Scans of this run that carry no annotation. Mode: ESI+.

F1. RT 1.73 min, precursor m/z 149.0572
93.068[6]
104.011[15]
106.036[5]
110.006[5]
128.018[4]
131.931[7]
132.004[7]
137.975[7]
149.059[100]

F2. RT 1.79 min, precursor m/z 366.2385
135.904[10]
138.060[10]
142.981[7]
148.029[7]
165.104[6]
178.084[6]
179.089[8]
187.075[7]
188.175[10]
207.056[5]
236.128[18]
237.133[7]
237.943[5]
239.049[9]
240.012[6]
242.947[7]
245.066[6]
247.084[7]
261.102[7]
281.019[7]
306.127[8]
308.095[7]
311.013[6]
319.189[7]
321.977[6]
325.987[5]
332.676[5]
337.206[5]
339.224[7]
343.999[7]
347.206[8]
348.209[6]
366.242[100]

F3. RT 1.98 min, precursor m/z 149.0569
84.952[5]
89.025[6]
105.032[6]
107.061[5]
116.964[4]
122.015[9]
126.026[7]
128.022[6]
132.001[11]
134.881[6]
137.041[6]
138.029[5]
149.059[100]

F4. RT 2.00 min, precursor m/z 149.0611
79.023[5]
105.033[17]
120.023[4]
126.981[4]
129.051[6]
131.998[6]
149.060[100]

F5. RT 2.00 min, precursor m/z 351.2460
114.091[8]
144.085[8]
149.059[9]
151.084[7]
153.024[8]
157.133[6]
173.130[11]
177.059[7]
187.055[6]
206.118[100]
207.116[8]
208.124[12]
210.920[9]
212.049[10]
212.134[7]
213.151[7]
218.084[12]
218.155[11]
225.083[11]
233.074[12]
241.102[9]
251.124[10]
267.156[7]
269.034[6]
277.189[6]
287.858[8]
300.955[7]
307.139[10]
308.980[6]
317.996[7]
331.948[8]
349.207[9]
351.246[22]

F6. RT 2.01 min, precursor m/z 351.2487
120.078[9]
126.057[8]
128.112[10]
129.110[7]
136.051[9]
137.051[8]
148.074[8]
153.101[8]
157.137[11]
169.134[7]
172.074[8]
178.089[7]
184.025[9]
186.977[6]
200.090[9]
201.103[7]
206.120[100]
207.121[19]
218.888[16]
226.036[8]
231.910[8]
246.020[7]
261.141[6]
267.172[7]
270.316[14]
278.971[9]
288.925[6]
289.035[7]
291.102[7]
316.845[7]
318.139[8]
323.964[10]
345.959[8]
349.094[8]
349.193[17]
351.246[60]

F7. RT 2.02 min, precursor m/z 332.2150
149.061[100]
150.064[14]
156.032[6]
156.107[11]
165.047[4]
173.139[9]
175.030[6]
197.037[5]
199.038[6]
201.120[5]
202.129[4]
210.942[5]
219.016[5]
234.974[7]
236.125[7]
238.928[5]
255.143[4]
270.264[4]
271.062[7]
276.051[5]
287.117[6]
300.090[5]
311.033[10]
311.974[5]
323.867[5]

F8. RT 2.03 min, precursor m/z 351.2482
84.044[4]
107.051[9]
121.065[6]
122.056[7]
126.066[7]
128.105[4]
177.019[4]
185.099[6]
189.075[6]
202.168[6]
206.073[6]
206.119[98]
207.120[29]
231.097[5]
247.997[5]
249.099[5]
263.149[7]
273.168[5]
274.915[4]
285.959[8]
289.143[8]
294.207[5]
300.124[4]
303.184[5]
315.107[5]
317.279[7]
326.108[5]
328.003[9]
333.303[6]
347.340[6]
349.020[5]
349.194[8]
351.246[100]

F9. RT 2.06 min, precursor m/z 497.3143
98.095[7]
147.045[7]
155.117[15]
162.053[5]
168.039[5]
204.102[13]
207.125[5]
214.114[6]
272.852[6]
285.950[6]
294.137[5]
304.163[14]
311.952[6]
322.890[5]
326.033[7]
351.276[6]
353.822[7]
360.225[9]
362.244[8]
374.010[6]
374.889[6]
375.222[8]
377.255[26]
378.260[11]
382.007[6]
382.890[5]
391.723[7]
397.241[6]
404.873[6]
410.152[6]
427.239[6]
432.995[6]
459.268[8]
474.851[7]
495.266[8]
497.313[100]

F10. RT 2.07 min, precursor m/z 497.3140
112.117[11]
113.075[5]
129.138[4]
147.043[7]
149.058[5]
203.127[5]
204.068[6]
204.094[6]
208.084[6]
217.036[4]
232.139[4]
235.077[4]
266.015[5]
271.120[4]
275.168[8]
325.404[6]
349.275[6]
351.295[9]
352.273[11]
358.939[5]
359.147[5]
360.227[8]
361.253[6]
362.253[9]
377.170[4]
377.253[35]
378.094[7]
387.943[6]
407.497[5]
418.948[4]
439.230[4]
455.038[4]
469.060[5]
469.167[4]
475.562[6]
497.314[100]

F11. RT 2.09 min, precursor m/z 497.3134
84.078[4]
129.138[9]
147.043[5]
149.060[6]
168.034[6]
183.077[7]
195.030[9]
204.104[6]
206.118[5]
220.040[6]
233.198[8]
269.077[7]
273.118[5]
275.171[5]
295.152[6]
314.893[4]
319.039[4]
320.198[4]
335.247[5]
337.118[6]
345.188[5]
360.224[7]
373.409[6]
377.261[30]
382.030[6]
391.060[6]
391.270[8]
392.968[6]
398.930[5]
412.123[6]
423.217[5]
435.981[6]
438.102[5]
493.314[6]
495.293[14]
497.316[100]

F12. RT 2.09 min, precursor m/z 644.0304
122.008[38]
217.059[36]
223.967[23]
240.134[32]
253.074[25]
261.130[31]
280.999[26]
311.106[23]
314.045[50]
318.381[23]
318.878[35]
355.018[23]
363.844[21]
372.167[35]
410.772[24]
438.950[21]
451.342[21]
456.998[23]
482.653[21]
484.001[27]
486.316[36]
509.164[30]
529.566[36]
538.004[25]
548.917[23]
550.099[27]
560.019[40]
582.012[65]
602.018[100]
608.112[29]
640.993[77]
641.019[77]
641.261[30]
641.415[33]
641.510[40]
641.997[26]

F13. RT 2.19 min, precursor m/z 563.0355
131.052[8]
147.078[5]
156.010[11]
169.102[5]
176.934[6]
218.972[7]
231.013[9]
231.993[8]
243.025[6]
248.019[6]
260.998[7]
266.031[6]
268.927[7]
271.032[14]
271.996[7]
272.037[13]
293.013[100]
294.020[40]
295.012[10]
311.034[8]
311.132[5]
340.156[12]
345.997[5]
395.371[7]
427.192[8]
433.126[6]
437.975[6]
440.189[6]
443.260[6]
453.932[6]
488.176[7]
499.046[6]
500.061[7]
505.763[7]
560.760[9]
561.316[7]

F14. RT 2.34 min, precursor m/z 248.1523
107.048[3]
112.111[8]
119.049[8]
120.054[3]
129.140[7]
155.118[20]
203.225[3]
210.068[3]
225.091[69]
226.093[14]
227.148[8]
229.202[37]
230.203[6]
240.141[4]
248.153[100]

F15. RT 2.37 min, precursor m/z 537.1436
187.005[8]
205.015[17]
223.029[69]
241.039[100]
242.037[7]
259.048[12]
371.082[68]
372.078[10]
389.091[45]
390.095[21]

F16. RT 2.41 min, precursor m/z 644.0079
144.079[5]
146.050[3]
225.136[4]
227.050[3]
271.104[3]
298.096[4]
340.831[4]
360.034[5]
366.945[3]
375.004[3]
408.069[4]
411.037[4]
411.694[4]
432.937[4]
438.483[3]
461.111[3]
473.025[4]
474.996[3]
476.112[4]
478.015[3]
480.116[3]
484.502[3]
495.103[3]
497.165[3]
519.078[3]
527.848[6]
530.005[4]
530.657[3]
541.028[4]
548.112[3]
589.583[4]
602.022[7]
625.247[4]
640.998[11]
641.506[4]
644.014[100]

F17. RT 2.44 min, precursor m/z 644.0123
110.056[3]
157.050[4]
168.000[4]
172.073[3]
270.039[3]
274.074[2]
290.148[2]
299.025[5]
310.038[3]
316.188[2]
345.181[3]
370.935[2]
373.958[5]
383.895[2]
424.980[3]
432.400[2]
439.467[4]
449.104[3]
457.102[3]
466.858[3]
481.549[3]
484.464[4]
510.556[4]
516.030[3]
519.008[3]
530.062[4]
536.097[3]
547.086[3]
586.482[3]
602.029[5]
602.252[3]
626.252[3]
634.360[3]
634.540[3]
640.999[10]
644.011[100]

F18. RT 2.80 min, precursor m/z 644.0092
136.077[9]
193.022[6]
193.089[7]
212.082[9]
213.014[6]
233.067[6]
253.113[11]
269.999[6]
320.945[10]
326.116[6]
337.116[9]
343.195[6]
363.987[6]
384.226[7]
405.194[6]
409.857[9]
422.069[6]
442.265[5]
455.113[10]
456.284[8]
459.091[6]
472.151[7]
475.375[6]
478.000[8]
482.955[7]
492.139[9]
514.274[5]
521.717[7]
544.232[6]
568.094[6]
579.166[10]
588.010[5]
602.025[7]
622.013[8]
641.041[9]
644.008[100]

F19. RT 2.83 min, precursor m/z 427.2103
98.976[3]
132.083[5]
139.061[7]
140.071[5]
162.061[4]
175.113[3]
195.110[3]
205.044[4]
219.115[3]
223.071[4]
230.101[5]
239.059[4]
244.081[8]
261.134[3]
269.186[4]
280.094[3]
303.134[66]
304.138[24]
306.161[4]
310.955[3]
322.046[3]
332.709[3]
366.919[3]
367.215[3]
391.299[3]
424.297[3]
425.125[6]
425.157[3]
425.237[3]
425.267[3]
427.212[100]

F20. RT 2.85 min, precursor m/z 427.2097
139.063[16]
148.076[7]
150.007[7]
159.089[10]
164.073[9]
171.093[6]
172.103[8]
173.108[8]
190.091[8]
195.118[8]
210.910[7]
211.091[17]
221.090[8]
229.023[10]
230.114[6]
232.165[7]
244.114[7]
258.133[20]
259.102[7]
274.076[8]
285.112[12]
287.114[10]
303.135[81]
304.136[25]
304.681[6]
319.087[7]
331.030[9]
355.073[7]
381.176[7]
396.718[7]
404.063[6]
411.008[6]
421.103[7]
425.124[11]
425.158[8]
427.206[100]

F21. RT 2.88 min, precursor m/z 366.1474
103.019[31]
116.069[42]
116.983[35]
125.023[47]
128.989[42]
143.092[35]
147.040[38]
150.976[33]
161.137[51]
173.123[42]
178.063[36]
185.107[55]
206.928[42]
208.100[75]
215.093[33]
227.090[65]
246.158[42]
258.105[33]
261.148[65]
265.082[36]
272.096[44]
274.140[33]
278.895[55]
283.188[100]
285.112[49]
304.147[36]
313.110[36]
315.120[36]
315.906[33]
318.656[36]
323.090[44]
331.949[33]
338.209[44]
339.223[67]
344.160[42]
354.993[60]

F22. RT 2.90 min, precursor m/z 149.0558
88.012[6]
101.979[7]
105.033[15]
105.050[12]
116.000[7]
122.019[6]
130.008[5]
135.029[4]
149.059[100]

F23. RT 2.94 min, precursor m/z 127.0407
84.956[20]
102.967[14]
103.993[12]
111.994[8]
127.039[100]

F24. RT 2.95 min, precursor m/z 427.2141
125.880[5]
137.077[5]
139.062[11]
142.083[6]
165.088[4]
172.097[6]
173.107[4]
182.070[5]
194.014[4]
199.077[5]
211.067[5]
218.103[9]
228.134[4]
230.105[5]
234.083[6]
244.122[5]
259.132[6]
260.321[6]
267.091[5]
291.115[5]
303.108[16]
303.136[71]
304.097[5]
304.137[12]
305.134[4]
314.172[6]
329.099[5]
335.980[5]
342.056[5]
373.087[6]
375.972[4]
382.125[4]
388.872[6]
392.184[4]
399.693[5]
427.212[100]

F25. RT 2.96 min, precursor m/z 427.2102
110.070[5]
115.038[4]
124.994[4]
137.078[4]
139.069[5]
153.101[4]
177.064[5]
178.053[4]
185.100[4]
202.133[6]
207.016[4]
218.103[4]
244.086[7]
244.116[11]
252.087[4]
258.031[4]
286.139[5]
296.945[4]
303.132[89]
304.137[27]
304.997[4]
305.146[4]
326.916[4]
339.223[5]
344.162[5]
351.067[4]
382.966[4]
391.186[4]
394.042[4]
411.143[4]
422.997[4]
425.118[5]
425.195[4]
425.651[5]
427.207[100]

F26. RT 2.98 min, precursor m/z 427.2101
120.056[4]
120.080[4]
124.071[6]
159.012[5]
171.091[4]
176.035[4]
178.975[5]
198.099[4]
215.017[6]
220.148[6]
242.106[7]
244.082[4]
244.116[4]
262.097[5]
274.067[4]
288.915[4]
296.894[4]
298.215[6]
301.034[4]
303.132[79]
303.167[6]
304.138[36]
305.137[7]
305.179[5]
308.095[5]
328.994[4]
351.072[5]
360.094[4]
365.144[6]
366.065[5]
381.063[5]
397.012[4]
407.018[5]
407.189[6]
418.226[5]
427.207[100]

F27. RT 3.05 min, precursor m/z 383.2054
85.027[6]
110.076[8]
124.077[6]
126.076[7]
137.020[5]
147.042[5]
158.986[6]
175.028[7]
179.097[7]
185.093[10]
192.916[10]
198.943[6]
199.109[11]
200.118[9]
201.111[6]
210.163[7]
214.136[8]
224.088[8]
242.888[7]
244.104[6]
249.123[7]
259.092[8]
259.132[100]
260.137[15]
261.125[9]
264.141[5]
267.056[9]
290.940[6]
302.119[6]
324.215[7]
334.141[7]
338.215[5]
343.141[6]
349.197[7]
360.751[8]
381.134[7]

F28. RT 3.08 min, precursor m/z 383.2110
89.066[6]
121.067[7]
164.071[5]
174.096[8]
183.094[9]
185.084[4]
186.099[13]
195.016[5]
198.101[5]
200.121[5]
202.124[5]
212.057[6]
214.129[11]
217.099[6]
220.135[16]
221.138[5]
223.065[5]
231.060[6]
237.163[6]
249.932[4]
254.907[5]
258.124[14]
259.132[100]
260.129[44]
261.131[7]
277.187[5]
297.110[5]
328.992[5]
333.014[6]
345.124[6]
350.155[6]
362.089[6]
363.034[4]
381.140[10]
381.194[7]
383.207[99]

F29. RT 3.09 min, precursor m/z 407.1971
87.968[10]
101.059[8]
115.082[7]
120.080[7]
130.886[7]
136.075[7]
197.097[8]
204.989[8]
211.117[9]
214.120[9]
219.019[7]
237.044[7]
245.053[10]
256.113[12]
267.144[8]
280.119[9]
283.057[7]
285.140[7]
302.936[15]
303.863[7]
303.961[9]
312.966[7]
317.226[8]
320.076[8]
325.681[9]
326.209[7]
337.096[8]
353.005[10]
354.206[7]
360.842[8]
364.006[7]
367.960[7]
378.902[9]
386.834[8]
405.246[7]
407.193[100]

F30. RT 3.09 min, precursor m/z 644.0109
112.050[9]
123.996[7]
206.112[7]
245.942[7]
268.114[9]
283.145[7]
285.955[6]
301.093[8]
337.121[9]
339.006[8]
351.123[7]
355.975[6]
371.049[15]
373.398[6]
382.957[7]
417.084[9]
422.144[8]
446.768[7]
454.893[10]
476.197[11]
552.923[6]
557.011[8]
575.677[6]
594.102[8]
596.767[10]
598.324[12]
602.031[16]
620.965[9]
622.030[9]
622.948[9]
623.144[10]
625.284[6]
641.219[11]
641.494[11]
641.912[9]
644.009[100]

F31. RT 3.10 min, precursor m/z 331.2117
81.067[7]
95.083[7]
105.031[22]
126.086[7]
131.065[7]
139.081[11]
146.109[12]
149.058[94]
157.136[6]
160.986[6]
167.081[6]
168.100[6]
177.061[8]
183.209[8]
198.058[13]
209.105[7]
217.074[6]
223.024[6]
224.979[6]
228.068[6]
240.087[8]
245.071[7]
247.087[11]
256.112[9]
263.078[6]
273.975[8]
294.031[8]
296.928[6]
303.021[10]
308.895[6]
312.992[6]
321.025[6]
324.160[9]
329.192[18]
331.207[100]

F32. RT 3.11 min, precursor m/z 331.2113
85.061[5]
86.098[4]
89.061[4]
103.116[3]
105.033[6]
121.107[3]
124.076[3]
147.098[4]
149.060[68]
150.065[6]
152.042[5]
163.080[5]
166.058[3]
189.105[5]
190.021[5]
191.110[3]
198.061[4]
206.117[4]
213.009[5]
220.023[3]
224.150[3]
227.904[4]
235.111[3]
250.088[3]
253.174[4]
259.044[4]
273.082[3]
284.207[3]
285.108[5]
287.873[3]
293.042[4]
297.292[5]
315.126[3]
321.377[4]
329.198[5]
331.209[100]

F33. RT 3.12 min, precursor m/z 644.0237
121.978[56]
132.100[68]
164.042[59]
177.016[66]
199.171[51]
201.022[59]
206.116[88]
212.908[63]
218.918[51]
220.929[59]
236.128[54]
242.148[59]
244.982[56]
259.145[54]
264.010[59]
272.963[54]
294.187[54]
316.064[85]
318.186[56]
323.108[51]
345.418[54]
354.100[76]
417.223[100]
458.523[73]
471.993[63]
520.215[61]
521.195[59]
530.836[56]
539.957[73]
546.482[66]
549.541[54]
557.672[71]
582.020[56]
587.392[66]
589.767[78]
604.639[56]

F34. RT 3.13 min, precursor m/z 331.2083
86.097[3]
149.059[58]
150.063[6]
160.133[3]
165.076[3]
177.997[4]
185.007[3]
187.022[3]
187.038[3]
195.967[3]
212.969[3]
244.957[3]
255.049[3]
280.888[3]
285.125[3]
287.077[3]
300.086[3]
302.157[3]
304.148[3]
312.099[3]
327.139[3]
329.192[12]
331.207[100]

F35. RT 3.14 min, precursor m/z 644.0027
90.976[7]
182.081[9]
187.000[7]
191.070[7]
201.077[8]
203.080[6]
206.119[12]
248.965[8]
254.145[6]
256.050[7]
270.067[7]
277.106[7]
279.131[8]
324.870[6]
340.968[6]
342.217[7]
343.048[6]
343.073[6]
361.128[9]
383.008[7]
389.957[6]
391.212[7]
433.263[7]
448.129[7]
451.220[10]
452.715[7]
453.661[14]
458.131[9]
539.536[10]
540.207[9]
567.029[8]
592.651[10]
597.960[6]
639.966[6]
641.002[6]
644.012[100]

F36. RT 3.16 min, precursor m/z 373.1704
102.055[9]
143.999[9]
145.019[10]
149.059[9]
162.138[11]
166.093[9]
170.978[9]
190.124[8]
193.918[9]
199.180[10]
203.054[12]
203.972[12]
205.071[11]
206.041[20]
207.043[8]
212.919[10]
267.990[12]
280.944[9]
306.083[10]
309.008[10]
311.000[8]
311.145[15]
313.206[9]
314.900[8]
340.999[9]
348.751[11]
348.915[10]
349.009[16]
356.306[9]
362.725[8]
364.973[9]
373.173[100]

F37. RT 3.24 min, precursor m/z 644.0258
138.125[67]
147.007[67]
153.070[89]
162.115[49]
188.152[53]
191.009[62]
209.109[51]
229.091[47]
238.951[71]
254.068[56]
285.017[62]
288.010[49]
295.012[71]
318.148[49]
323.083[69]
334.059[49]
335.941[98]
369.862[58]
392.973[53]
394.936[96]
437.055[100]
440.235[51]
442.787[80]
476.450[58]
480.657[93]
515.812[58]
516.181[53]
537.096[56]
542.974[51]
563.355[53]
566.985[82]
577.255[49]
579.158[53]
592.671[56]
595.158[71]
602.024[62]

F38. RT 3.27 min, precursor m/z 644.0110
125.029[7]
133.101[7]
155.086[8]
170.121[8]
216.141[7]
228.142[6]
229.921[7]
245.114[8]
267.047[7]
298.914[11]
351.074[7]
358.958[8]
363.043[9]
378.855[6]
384.210[9]
422.834[6]
427.279[6]
430.298[11]
431.028[7]
468.276[7]
480.780[8]
488.118[7]
502.147[7]
504.229[6]
514.909[7]
518.012[12]
525.155[7]
557.929[6]
592.282[6]
601.612[8]
608.333[7]
622.029[8]
638.276[7]
640.497[7]
641.027[15]
644.012[100]

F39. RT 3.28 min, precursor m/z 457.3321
111.076[57]
113.072[49]
120.081[74]
132.070[60]
143.122[57]
147.057[57]
181.085[53]
181.117[51]
203.975[45]
235.123[49]
243.026[49]
247.088[51]
255.121[45]
256.095[45]
274.053[51]
279.125[49]
291.064[49]
293.141[55]
303.112[55]
311.176[57]
321.167[70]
348.056[49]
355.069[64]
360.823[53]
361.012[53]
367.057[47]
369.247[72]
386.272[72]
386.988[62]
391.198[49]
399.472[62]
400.857[77]
410.143[55]
438.195[57]
439.219[79]
440.314[100]

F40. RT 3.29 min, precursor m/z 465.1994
75.889[16]
124.891[8]
137.062[10]
161.125[9]
177.018[7]
185.830[7]
186.102[9]
192.111[8]
193.049[7]
211.153[12]
223.024[8]
225.134[11]
230.050[15]
233.117[7]
249.036[9]
270.133[8]
323.092[7]
331.151[8]
337.174[11]
342.102[8]
344.169[13]
351.704[8]
364.049[9]
377.119[9]
380.226[11]
392.731[7]
411.092[9]
420.517[12]
427.268[9]
438.241[14]
462.174[13]
462.272[9]
463.190[11]
463.230[11]
463.298[10]
465.195[100]

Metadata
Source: Homo sapiens
Instrument: impact
Preparation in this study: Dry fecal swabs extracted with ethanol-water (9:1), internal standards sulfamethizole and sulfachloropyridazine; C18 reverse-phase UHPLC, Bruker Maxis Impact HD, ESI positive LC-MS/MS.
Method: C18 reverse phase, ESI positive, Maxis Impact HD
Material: feces
Extract: ethanol-water (9:1)
Time: day 2
Clinical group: healthy
Dataset: Malawi Legume Study
Tags: Stool, metabolomics
Accession: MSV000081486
